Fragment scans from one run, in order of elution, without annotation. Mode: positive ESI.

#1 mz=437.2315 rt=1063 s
m/z (Th), norm. int.
437.232, 999
377.213, 172
377.202, 172
377.128, 413
377.117, 115
181.027, 356

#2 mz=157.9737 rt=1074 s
m/z (Th), norm. int.
157.976, 617
157.971, 541
140.003, 117
116.945, 155
113.986, 117
98.982, 238
98.978, 999
98.974, 836
98.964, 314

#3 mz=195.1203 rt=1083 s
m/z (Th), norm. int.
195.119, 999
178.112, 103
153.076, 160
133.083, 103
89.060, 263
89.058, 103
59.062, 51

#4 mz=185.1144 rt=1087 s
m/z (Th), norm. int.
185.113, 999
170.094, 89
126.092, 138
100.114, 89
58.067, 44

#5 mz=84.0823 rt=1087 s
m/z (Th), norm. int.
84.082, 999
84.078, 796
84.059, 107
84.050, 107
84.045, 51
84.019, 51

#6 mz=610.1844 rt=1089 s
m/z (Th), norm. int.
610.190, 617
610.176, 999
363.225, 24
355.071, 100
355.058, 49
353.981, 24
340.869, 24
147.063, 24
73.049, 49

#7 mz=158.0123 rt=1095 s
m/z (Th), norm. int.
158.013, 999
98.982, 277
98.977, 722
98.974, 668
98.971, 331
98.964, 109

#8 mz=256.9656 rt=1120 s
m/z (Th), norm. int.
256.965, 999
240.147, 147
215.147, 98
215.133, 98
214.954, 98
212.886, 98
196.913, 98
173.124, 98
98.978, 98

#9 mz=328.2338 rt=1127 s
m/z (Th), norm. int.
328.238, 999
328.233, 999
311.252, 749
311.219, 500
311.172, 500
311.137, 500
283.167, 500
251.994, 500

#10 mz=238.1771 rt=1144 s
m/z (Th), norm. int.
238.177, 999
231.162, 192
226.208, 192
221.145, 384
196.922, 768
196.918, 576
196.139, 768
196.116, 576
196.104, 576
84.084, 576
84.081, 768

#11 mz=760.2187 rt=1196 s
m/z (Th), norm. int.
760.607, 270
760.576, 216
760.502, 162
760.483, 837
760.471, 999
760.463, 837
760.451, 729
760.444, 837
760.432, 270
760.405, 162
760.257, 270
760.229, 783
760.218, 675
760.206, 594
760.198, 432
760.183, 324
759.925, 162

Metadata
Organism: Homo sapiens
Preparation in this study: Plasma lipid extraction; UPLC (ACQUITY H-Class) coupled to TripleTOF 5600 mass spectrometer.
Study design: Plasma lipidomics of women with cervical intraepithelial neoplasia grades 1 and 2/3, cervical cancer, and healthy controls. The study asks how plasma lipids change along progression from normal to precancer to cancer.
This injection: material: plasma
Dataset: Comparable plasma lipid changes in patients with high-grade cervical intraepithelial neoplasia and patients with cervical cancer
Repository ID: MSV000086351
